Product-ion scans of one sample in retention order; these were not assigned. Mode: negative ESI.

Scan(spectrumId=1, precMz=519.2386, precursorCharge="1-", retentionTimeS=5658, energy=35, data=[(172.9731, 7), (215.1520, 3), (247.2134, 29), (256.1230, 6), (257.0815, 21), (271.2425, 21), (303.3177, 3), (357.3323, 37), (371.2548, 8), (383.3172, 29), (395.3124, 100), (409.3424, 27), (475.3602, 7), (476.5193, 4), (477.3198, 9), (501.3147, 15), (503.3447, 3), (504.3238, 9)])

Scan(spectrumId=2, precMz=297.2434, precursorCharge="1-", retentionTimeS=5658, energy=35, data=[(181.1649, 6), (183.2374, 9), (224.1570, 7), (225.2202, 2), (227.0060, 2), (253.2515, 68), (255.1324, 3), (279.3218, 3), (281.2898, 100), (282.3395, 3)])

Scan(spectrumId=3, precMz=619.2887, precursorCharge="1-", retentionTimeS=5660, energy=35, data=[(205.1311, 3), (222.9971, 4), (241.0422, 24), (259.3206, 11), (303.2602, 100), (315.1956, 37), (333.2227, 2), (439.3064, 43)])

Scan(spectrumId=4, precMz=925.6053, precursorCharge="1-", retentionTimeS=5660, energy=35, data=[(447.1387, 2), (462.4568, 100), (562.6208, 8), (627.5703, 10), (723.7224, 7), (821.3227, 5), (848.4764, 4), (857.6110, 7), (860.5783, 4), (875.6997, 8), (880.9888, 5), (897.5618, 6), (907.5577, 6)])

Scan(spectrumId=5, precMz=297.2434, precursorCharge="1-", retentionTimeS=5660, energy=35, data=[(181.1683, 7), (182.9944, 7), (224.2762, 3), (253.2427, 64), (254.3188, 3), (255.2484, 2), (281.3348, 100)])

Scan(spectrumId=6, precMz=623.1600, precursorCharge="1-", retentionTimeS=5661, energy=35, data=[(520.2277, 3), (535.2331, 100), (536.2255, 4), (561.2206, 16), (579.2192, 5), (605.1205, 12)])

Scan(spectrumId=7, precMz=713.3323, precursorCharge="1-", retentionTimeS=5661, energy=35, data=[(519.3151, 33), (520.3358, 100), (521.3546, 34)])

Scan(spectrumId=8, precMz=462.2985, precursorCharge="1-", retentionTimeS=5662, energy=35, data=[(139.9905, 4), (152.9610, 2), (196.0590, 100), (265.2526, 27), (401.3212, 90), (419.3259, 4)])

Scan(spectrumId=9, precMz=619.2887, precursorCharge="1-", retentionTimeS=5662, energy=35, data=[(223.0722, 3), (241.0943, 17), (259.3027, 7), (303.2657, 100), (315.0901, 36), (333.0314, 3), (439.2329, 39)])

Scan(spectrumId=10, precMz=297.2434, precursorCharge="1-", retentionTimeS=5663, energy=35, data=[(181.1717, 7), (183.1236, 12), (224.2673, 4), (253.2577, 60), (280.2816, 15), (281.2419, 100), (282.2392, 2)])

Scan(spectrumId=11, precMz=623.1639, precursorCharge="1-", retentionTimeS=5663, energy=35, data=[(535.2156, 100), (536.2766, 4), (561.2122, 18), (579.2674, 4), (605.1868, 12)])

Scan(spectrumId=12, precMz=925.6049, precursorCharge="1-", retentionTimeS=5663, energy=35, data=[(396.2378, 20), (462.3000, 100), (463.7189, 5), (544.2009, 4), (614.1779, 16), (702.7475, 5), (772.7335, 3), (776.4351, 23), (789.1147, 3), (827.9308, 23), (834.8472, 7), (849.6674, 3), (875.8510, 21), (881.2505, 20), (889.7817, 4), (893.6746, 8), (907.8340, 15)])

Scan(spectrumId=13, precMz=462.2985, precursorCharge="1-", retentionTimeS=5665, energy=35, data=[(140.0074, 5), (196.0829, 100), (265.3247, 30), (401.2964, 98), (419.3737, 6), (447.4887, 3)])

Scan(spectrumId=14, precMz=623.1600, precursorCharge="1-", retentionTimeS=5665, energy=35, data=[(520.3021, 3), (535.2693, 100), (536.2964, 4), (561.2860, 19), (579.0897, 5), (605.1823, 15)])

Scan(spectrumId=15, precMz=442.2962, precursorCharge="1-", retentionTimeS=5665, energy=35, data=[(162.8791, 11), (179.9731, 100), (290.2984, 3), (292.2820, 3), (336.3748, 18), (387.3874, 8), (389.4048, 2), (398.4604, 50), (399.4326, 2), (406.1812, 2), (423.2976, 3)])

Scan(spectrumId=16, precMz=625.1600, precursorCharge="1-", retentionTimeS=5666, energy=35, data=[(522.2992, 2), (534.3385, 2), (535.4257, 6), (536.2593, 44), (537.2052, 100), (538.1215, 3), (562.2079, 7), (563.2043, 16), (580.2509, 3), (581.2053, 7), (606.1534, 7), (607.1553, 16)])

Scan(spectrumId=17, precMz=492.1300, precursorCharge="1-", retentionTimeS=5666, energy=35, data=[(454.1755, 51), (455.3183, 26), (456.2511, 100), (457.3261, 3)])

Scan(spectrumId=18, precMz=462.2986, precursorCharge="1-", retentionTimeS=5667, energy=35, data=[(139.9586, 7), (196.0154, 99), (265.2301, 24), (401.3255, 100), (419.3132, 3), (447.2713, 2)])

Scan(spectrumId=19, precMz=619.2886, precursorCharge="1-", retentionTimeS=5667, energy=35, data=[(223.0254, 5), (241.0929, 28), (242.0932, 2), (259.2902, 13), (260.3291, 6), (297.3073, 4), (303.3096, 100), (304.2695, 22), (315.1710, 49), (316.1643, 4), (333.1268, 3), (439.2582, 58), (440.2245, 12), (457.4344, 3)])

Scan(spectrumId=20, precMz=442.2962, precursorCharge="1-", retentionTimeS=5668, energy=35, data=[(163.0335, 11), (180.0822, 100), (290.2056, 3), (387.4149, 4), (389.2164, 3), (398.4149, 49)])

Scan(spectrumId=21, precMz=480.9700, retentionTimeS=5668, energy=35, data=[(169.0189, 35), (219.0455, 21), (256.1800, 7), (269.1692, 5), (281.0586, 100), (283.1309, 6), (331.0490, 47), (391.1594, 5), (418.3729, 4), (434.3679, 3), (436.9205, 9), (437.6627, 3), (442.3845, 3), (444.7933, 10), (462.4888, 11), (463.2753, 21), (465.3183, 5), (466.3516, 14)])

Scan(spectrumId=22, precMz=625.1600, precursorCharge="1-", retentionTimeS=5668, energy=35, data=[(522.2289, 3), (535.1680, 4), (536.2520, 48), (537.2126, 100), (538.1837, 6), (562.3619, 6), (563.2825, 20), (581.1850, 6), (606.1096, 7), (607.3216, 13)])

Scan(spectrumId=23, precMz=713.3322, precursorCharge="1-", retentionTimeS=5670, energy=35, data=[(357.2880, 3), (519.2819, 100)])

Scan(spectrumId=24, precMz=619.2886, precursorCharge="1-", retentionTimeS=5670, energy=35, data=[(223.0203, 3), (241.0432, 27), (242.0374, 3), (303.3032, 100), (304.2788, 21), (315.0907, 47), (316.1238, 4), (333.1328, 3), (439.2800, 54), (440.3574, 13)])

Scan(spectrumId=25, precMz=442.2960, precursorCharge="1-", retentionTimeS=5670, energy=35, data=[(163.0105, 10), (179.9904, 100), (290.2325, 3), (387.4208, 5), (398.4242, 60), (399.4773, 2), (406.1829, 2), (423.3992, 3)])

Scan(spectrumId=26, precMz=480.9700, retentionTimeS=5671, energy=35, data=[(168.9893, 33), (180.0866, 5), (218.0943, 7), (218.9673, 29), (231.0392, 13), (281.0723, 100), (282.0701, 6), (283.0885, 10), (331.0253, 82), (332.2131, 9), (434.2893, 6), (435.4463, 8), (436.3603, 9), (437.3140, 15), (442.4119, 5), (444.3399, 14), (463.4096, 21), (476.9637, 6)])

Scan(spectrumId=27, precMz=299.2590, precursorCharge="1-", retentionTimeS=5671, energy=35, data=[(98.9929, 2), (181.1901, 5), (183.2230, 10), (253.2931, 63), (281.2816, 100), (282.2747, 36)])

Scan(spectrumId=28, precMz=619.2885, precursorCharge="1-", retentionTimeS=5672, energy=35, data=[(222.9746, 7), (240.9820, 31), (259.2984, 12), (297.3555, 2), (303.2687, 100), (304.3700, 22), (315.1262, 54), (316.1378, 3), (333.2135, 2), (439.2032, 53), (440.3171, 9)])

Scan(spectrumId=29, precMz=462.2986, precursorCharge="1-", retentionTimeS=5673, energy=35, data=[(140.0110, 8), (152.9163, 2), (195.9673, 100), (197.0929, 8), (265.2354, 20), (266.3077, 9), (401.3379, 89), (402.3676, 27), (419.2804, 3), (445.2887, 4), (447.3439, 4)])

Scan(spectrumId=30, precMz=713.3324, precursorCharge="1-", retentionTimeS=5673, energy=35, data=[(357.2325, 4), (519.3195, 100)])

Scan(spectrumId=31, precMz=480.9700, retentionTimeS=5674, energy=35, data=[(168.9588, 28), (219.0066, 8), (230.9216, 9), (280.9852, 100), (283.3539, 8), (331.1180, 36), (405.4193, 6), (419.2743, 6), (420.4283, 5), (421.5112, 8), (435.4825, 8), (436.2864, 10), (437.2642, 11), (444.5128, 7), (448.4409, 16), (462.4654, 23), (463.3270, 26), (466.3360, 5)])

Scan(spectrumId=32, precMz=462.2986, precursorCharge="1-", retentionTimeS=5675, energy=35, data=[(140.0267, 7), (153.0202, 3), (195.9818, 100), (197.0642, 6), (265.2698, 21), (266.2679, 8), (401.2525, 74), (402.2695, 31), (445.3882, 4), (447.3074, 4)])

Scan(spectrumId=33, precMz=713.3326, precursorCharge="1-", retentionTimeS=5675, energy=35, data=[(357.3634, 4), (518.3484, 2), (519.3128, 100)])

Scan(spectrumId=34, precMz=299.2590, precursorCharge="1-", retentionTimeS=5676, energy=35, data=[(181.1378, 5), (183.2154, 9), (253.2393, 60), (281.2972, 100), (282.3106, 24)])

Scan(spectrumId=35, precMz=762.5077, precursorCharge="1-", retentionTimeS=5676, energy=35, data=[(219.0983, 4), (279.2569, 68), (294.9624, 7), (303.3032, 100), (415.2844, 2), (458.1065, 2), (476.3787, 22), (484.5799, 6), (500.4055, 9), (508.4432, 3), (620.3719, 2), (726.5045, 5), (743.7189, 3), (744.6519, 7), (747.6295, 3)])

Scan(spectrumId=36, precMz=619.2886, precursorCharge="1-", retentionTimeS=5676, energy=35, data=[(222.9035, 6), (241.0814, 38), (242.0876, 16), (259.1424, 4), (299.3275, 46), (303.3057, 66), (304.2474, 100), (305.2791, 21), (315.1849, 52), (316.1970, 9), (319.3199, 7), (321.3660, 15), (333.1021, 4), (339.1841, 4), (439.2712, 20), (440.3292, 61), (441.2875, 19), (575.4440, 5)])

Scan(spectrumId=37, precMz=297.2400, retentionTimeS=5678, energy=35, data=[(183.0882, 4), (196.9649, 2), (223.2141, 36), (251.2946, 24), (253.2325, 29), (269.2124, 3), (277.2497, 4), (279.2732, 100)])

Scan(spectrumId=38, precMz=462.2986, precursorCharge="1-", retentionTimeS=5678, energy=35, data=[(139.9643, 8), (195.9778, 100), (197.0439, 7), (265.3203, 19), (266.2967, 8), (401.3207, 72), (402.2977, 23), (419.4666, 5), (445.4013, 5), (447.2967, 6), (448.3495, 2)])

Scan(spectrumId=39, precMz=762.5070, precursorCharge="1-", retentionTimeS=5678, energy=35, data=[(279.2590, 100), (285.1573, 5), (295.3235, 3), (303.3496, 93), (476.4899, 18), (500.4568, 3), (551.9390, 6), (619.2363, 4), (677.5581, 4), (690.6055, 6), (702.5488, 3), (704.7721, 3), (716.5367, 2), (726.3460, 5), (734.0905, 4), (741.8394, 4), (744.0790, 20)])

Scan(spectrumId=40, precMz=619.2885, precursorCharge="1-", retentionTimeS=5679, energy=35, data=[(240.9922, 28), (242.1173, 6), (243.1085, 4), (259.1703, 4), (260.2819, 8), (303.2728, 49), (304.2697, 100), (305.2371, 12), (315.1293, 34), (316.0705, 25), (317.0905, 5), (320.9949, 7), (439.4781, 23), (440.2982, 58), (441.2087, 8), (577.5040, 4), (602.4832, 6), (603.4406, 4)])

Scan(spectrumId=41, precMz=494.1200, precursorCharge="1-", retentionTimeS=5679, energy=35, data=[(436.4553, 7), (449.5366, 7), (450.6771, 2), (455.3163, 23), (456.2302, 100), (457.1996, 54), (458.1935, 61), (475.3867, 10), (476.4241, 5), (477.4039, 3), (478.3339, 4)])

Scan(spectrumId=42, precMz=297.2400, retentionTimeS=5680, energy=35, data=[(112.9912, 4), (182.9769, 7), (209.2001, 5), (223.2520, 34), (235.1332, 4), (237.2598, 2), (251.2951, 17), (253.2936, 39), (261.2299, 3), (269.3246, 4), (279.2123, 100)])

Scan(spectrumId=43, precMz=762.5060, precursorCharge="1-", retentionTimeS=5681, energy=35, data=[(279.2176, 100), (294.8776, 2), (417.0244, 2), (431.4378, 8), (458.1042, 7), (465.1785, 3), (476.3700, 7), (480.2033, 3), (483.1944, 11), (497.4037, 3), (500.5182, 9), (704.5370, 5), (705.2325, 3), (716.3155, 3), (719.8618, 3), (726.5567, 5), (745.1489, 4), (747.7593, 4)])

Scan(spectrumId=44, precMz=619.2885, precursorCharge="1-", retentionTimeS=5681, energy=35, data=[(205.2563, 4), (241.0697, 27), (242.0719, 5), (259.2934, 7), (260.1826, 9), (303.2230, 55), (304.2810, 100), (305.2887, 11), (315.1893, 31), (316.1580, 19), (316.9990, 8), (319.3160, 10), (321.3162, 6), (411.1887, 3), (439.3527, 15), (440.3137, 58), (441.3291, 9), (603.4421, 4)])

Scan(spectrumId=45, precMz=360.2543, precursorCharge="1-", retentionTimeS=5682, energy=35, data=[(206.0407, 5), (244.1596, 4), (259.2566, 17), (275.0565, 6), (285.1871, 4), (296.2519, 5), (297.1257, 5), (301.3446, 4), (315.1914, 6), (316.2707, 43), (318.1939, 5), (324.2582, 7), (326.3840, 3), (328.1575, 3), (341.3903, 50), (342.2214, 100), (343.3197, 6), (346.0790, 4)])

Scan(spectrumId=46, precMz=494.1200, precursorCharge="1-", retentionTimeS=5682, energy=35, data=[(436.4282, 11), (449.4439, 3), (455.1440, 15), (456.2105, 100), (457.2005, 38), (458.1920, 61), (459.3365, 2), (475.3849, 9), (477.4344, 2), (478.7285, 3)])

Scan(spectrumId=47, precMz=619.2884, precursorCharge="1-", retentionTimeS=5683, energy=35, data=[(222.9682, 3), (241.0770, 26), (303.2772, 100), (315.1393, 46), (333.2514, 3), (439.2131, 47)])

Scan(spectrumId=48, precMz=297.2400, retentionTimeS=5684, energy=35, data=[(171.1058, 4), (183.1643, 7), (197.1275, 4), (209.1017, 4), (223.2273, 31), (225.1197, 8), (235.2692, 5), (251.2507, 10), (253.2622, 71), (277.3477, 5), (279.3236, 100), (281.1675, 2)])

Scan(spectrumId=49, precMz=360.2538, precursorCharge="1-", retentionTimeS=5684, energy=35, data=[(208.9777, 4), (249.1429, 6), (250.1312, 3), (259.3002, 11), (269.1399, 3), (271.3421, 3), (305.9401, 5), (315.2995, 10), (316.3785, 73), (317.2452, 6), (328.0568, 8), (332.2789, 18), (333.3065, 8), (341.2984, 100), (342.2705, 83), (343.3680, 9), (344.4207, 3), (345.2451, 14)])

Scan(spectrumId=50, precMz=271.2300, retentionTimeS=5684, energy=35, data=[(109.1154, 5), (197.1225, 11), (200.0176, 2), (203.0531, 2), (211.2221, 6), (227.2065, 39), (229.1638, 5), (243.2733, 10), (251.2078, 3), (253.2066, 100), (255.1879, 15)])

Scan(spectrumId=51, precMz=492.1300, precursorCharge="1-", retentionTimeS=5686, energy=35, data=[(454.2008, 45), (455.2321, 20), (456.2245, 100), (473.3287, 3)])

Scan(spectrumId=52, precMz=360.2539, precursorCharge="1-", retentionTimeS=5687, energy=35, data=[(154.8576, 2), (190.1734, 4), (216.1762, 7), (240.0532, 2), (244.1682, 2), (246.3032, 4), (248.1115, 8), (253.0627, 8), (324.2426, 5), (326.0983, 10), (327.2271, 3), (332.2183, 8), (340.1042, 5), (341.4220, 73), (342.3846, 100), (343.2690, 21), (343.9867, 6)])

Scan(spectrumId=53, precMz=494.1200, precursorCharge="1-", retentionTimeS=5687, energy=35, data=[(436.4794, 16), (448.1962, 2), (449.4345, 3), (455.2084, 24), (456.2351, 100), (457.2479, 51), (458.1944, 60), (475.4152, 13), (476.4453, 3), (477.5567, 5)])

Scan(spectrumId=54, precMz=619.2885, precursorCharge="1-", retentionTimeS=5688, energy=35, data=[(223.0509, 4), (241.1189, 25), (259.2666, 12), (303.2633, 100), (315.0881, 51), (439.3072, 49)])

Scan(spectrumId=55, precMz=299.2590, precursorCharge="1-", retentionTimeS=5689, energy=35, data=[(155.0091, 4), (209.2231, 2), (211.1623, 5), (253.2806, 64), (281.2650, 100), (282.2036, 8)])

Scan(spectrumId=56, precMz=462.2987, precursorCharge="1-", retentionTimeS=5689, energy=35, data=[(139.9473, 8), (152.9704, 3), (195.9716, 96), (265.2660, 26), (401.3192, 100), (445.4301, 5), (447.3688, 9)])

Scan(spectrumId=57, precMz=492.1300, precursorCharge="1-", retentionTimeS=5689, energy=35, data=[(267.2480, 2), (447.2380, 2), (448.3916, 2), (454.2552, 39), (455.2632, 14), (456.2944, 100), (457.2691, 3)])

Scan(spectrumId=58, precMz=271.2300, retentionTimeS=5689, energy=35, data=[(93.0513, 9), (177.0448, 7), (193.1683, 3), (197.1809, 4), (208.9751, 8), (211.2398, 10), (225.2607, 68), (227.0417, 46), (228.1183, 2), (229.1305, 3), (234.9972, 9), (241.1968, 11), (242.1642, 4), (251.3066, 6), (253.1309, 100), (253.9882, 3), (255.1323, 20)])

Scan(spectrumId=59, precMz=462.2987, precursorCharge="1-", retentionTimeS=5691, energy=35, data=[(139.9189, 7), (152.9871, 3), (196.0312, 100), (401.3976, 99), (419.4731, 5), (426.1965, 2), (445.3994, 4), (447.4753, 5)])

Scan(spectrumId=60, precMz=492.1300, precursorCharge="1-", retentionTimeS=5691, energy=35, data=[(454.2009, 49), (455.2317, 24), (456.2151, 100), (457.3622, 2)])

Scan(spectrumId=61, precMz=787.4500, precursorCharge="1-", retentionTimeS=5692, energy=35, data=[(441.2035, 3), (454.2695, 9), (455.3381, 17), (456.3043, 100), (457.2556, 34), (523.5248, 2), (726.4724, 3), (729.4883, 3), (733.9581, 3), (742.8900, 2), (748.4084, 6), (749.6501, 6), (750.4748, 7), (751.6494, 8)])

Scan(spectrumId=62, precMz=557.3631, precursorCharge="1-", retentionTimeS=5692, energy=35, data=[(277.1091, 100), (513.0822, 3), (539.3999, 5), (540.5723, 4)])

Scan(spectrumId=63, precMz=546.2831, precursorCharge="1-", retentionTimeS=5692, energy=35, data=[(441.3225, 3), (459.3375, 100), (462.5164, 6), (482.2260, 8), (502.6145, 3), (508.4219, 5), (510.4272, 5), (528.3048, 5)])

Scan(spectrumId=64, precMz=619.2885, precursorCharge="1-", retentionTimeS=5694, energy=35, data=[(223.0356, 5), (241.0071, 30), (242.0496, 2), (259.2729, 12), (260.3105, 2), (303.2789, 100), (304.3776, 23), (315.1131, 50), (316.0790, 3), (333.1745, 3), (439.2604, 44), (440.2554, 13)])

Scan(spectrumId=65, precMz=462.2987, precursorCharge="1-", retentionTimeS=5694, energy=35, data=[(139.9019, 6), (196.0421, 95), (265.3173, 26), (401.3058, 100), (445.3452, 5), (447.4093, 10)])

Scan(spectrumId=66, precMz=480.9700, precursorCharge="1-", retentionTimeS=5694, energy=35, data=[(169.0124, 52), (196.2315, 22), (219.0246, 23), (230.9828, 10), (241.7298, 9), (259.3104, 13), (281.0106, 100), (281.9209, 8), (283.1712, 10), (330.9846, 98), (421.3527, 9), (434.4040, 7), (436.3242, 19), (438.3632, 8), (449.3741, 11), (451.7022, 7), (462.3963, 15), (463.4149, 20)])

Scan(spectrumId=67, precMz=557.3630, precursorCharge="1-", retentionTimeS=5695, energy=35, data=[(217.1931, 7), (277.1370, 100), (433.4447, 3), (513.4092, 2), (539.2958, 3)])

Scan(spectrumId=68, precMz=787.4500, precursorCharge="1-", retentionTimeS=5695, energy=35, data=[(441.1768, 4), (442.1115, 2), (454.2485, 12), (455.1859, 8), (456.2401, 100), (457.2874, 37), (748.7379, 3), (749.5505, 8), (751.5363, 10)])

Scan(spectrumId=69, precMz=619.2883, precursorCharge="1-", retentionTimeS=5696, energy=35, data=[(222.9921, 6), (241.1304, 26), (259.2341, 10), (260.2327, 3), (303.2720, 100), (304.3748, 18), (315.1346, 45), (316.1111, 5), (333.1472, 3), (439.2600, 52), (440.2905, 12)])

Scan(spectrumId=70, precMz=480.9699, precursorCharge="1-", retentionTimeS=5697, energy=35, data=[(168.9975, 45), (196.0946, 17), (218.9093, 36), (230.9374, 17), (256.2440, 8), (259.1847, 10), (281.0851, 99), (282.0302, 13), (283.2262, 24), (327.2522, 6), (331.0275, 100), (331.9204, 11), (437.4825, 6), (445.2462, 9), (449.4377, 20), (462.4551, 11), (463.2892, 37), (464.3554, 10)])

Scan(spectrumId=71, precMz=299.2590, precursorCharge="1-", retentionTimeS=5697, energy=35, data=[(141.0932, 2), (153.1578, 4), (155.1317, 9), (169.0840, 3), (239.2811, 3), (253.2835, 60), (254.2991, 22), (281.3041, 100), (282.2862, 39)])

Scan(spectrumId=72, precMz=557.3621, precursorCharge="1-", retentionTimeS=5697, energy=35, data=[(217.0828, 8), (277.1176, 100), (429.0624, 3), (467.2784, 2), (484.9206, 2), (505.4913, 2)])

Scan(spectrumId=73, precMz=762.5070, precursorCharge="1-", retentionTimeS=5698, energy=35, data=[(278.1783, 8), (279.3298, 100), (280.2420, 31), (295.2756, 6), (303.3633, 46), (476.2578, 32), (477.4481, 15), (482.2371, 6), (500.4041, 12), (501.3887, 11), (511.2787, 5), (584.5378, 5), (607.4712, 6), (619.6638, 9), (709.2915, 7), (718.7144, 13), (727.3683, 12), (745.4872, 10)])

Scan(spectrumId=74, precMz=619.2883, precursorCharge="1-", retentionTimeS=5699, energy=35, data=[(223.0308, 3), (241.0607, 26), (259.2276, 7), (303.2735, 100), (304.3495, 17), (315.0995, 51), (316.0642, 6), (333.1683, 5), (439.2470, 49), (440.3000, 10)])

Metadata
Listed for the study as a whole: food metagenome, blank sample
Mass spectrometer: LTQ-FT (Thermo Fisher Scientific)
Sample: food: Pork sausage Vienna; organism: food metagenome
Title: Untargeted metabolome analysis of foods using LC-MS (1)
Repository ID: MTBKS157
